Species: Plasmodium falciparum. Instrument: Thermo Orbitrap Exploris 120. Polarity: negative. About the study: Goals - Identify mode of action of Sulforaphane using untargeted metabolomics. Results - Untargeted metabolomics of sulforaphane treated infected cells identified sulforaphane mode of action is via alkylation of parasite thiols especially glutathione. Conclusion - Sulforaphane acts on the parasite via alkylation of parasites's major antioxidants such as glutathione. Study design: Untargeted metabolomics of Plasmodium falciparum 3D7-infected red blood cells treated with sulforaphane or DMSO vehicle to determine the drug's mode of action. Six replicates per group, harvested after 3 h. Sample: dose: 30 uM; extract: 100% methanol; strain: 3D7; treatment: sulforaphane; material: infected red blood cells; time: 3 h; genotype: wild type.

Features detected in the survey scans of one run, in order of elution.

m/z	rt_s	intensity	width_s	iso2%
455.735	870	5.7e4	15	-
432.738	871	2.8e5	29	-
97.984	871	2.2e5	19	-
200.903	871	1.6e5	21	-
74.968	871	1.6e5	22	-
121.041	871	1.1e5	54	-
260.906	871	8.8e4	17	-
392.784	871	8.3e4	29	-
725.619	871	8.0e4	18	-
320.062	871	8.0e4	7	-
736.643	871	7.8e4	27	-
516.681	871	7.8e4	26	-
645.640	871	7.7e4	21	-
782.553	871	7.6e4	14	-
914.509	871	6.8e4	18	-
216.916	872	2.6e5	20	-
476.727	872	1.9e5	29	-
156.913	872	1.5e5	20	-
852.509	872	1.2e5	23	-
693.619	872	1.0e5	17	-
643.641	872	9.7e4	22	-
926.422	872	8.0e4	22	-
662.619	872	7.8e4	21	-
664.618	872	7.4e4	23	-
732.575	872	6.8e4	19	-
874.555	872	6.6e4	19	-
726.619	872	6.3e4	20	-
851.511	872	5.9e4	14	-
701.575	872	5.9e4	10	-
952.466	872	5.8e4	19	-
683.596	872	5.7e4	20	-
612.642	873	3.9e5	27	-
514.683	873	3.6e5	28	-
650.598	873	2.3e5	27	-
652.596	873	1.6e5	26	-
298.861	873	9.8e4	25	-
928.420	873	8.1e4	23	-
743.598	873	8.0e4	17	-
813.553	873	7.3e4	20	-
876.553	873	6.1e4	24	-
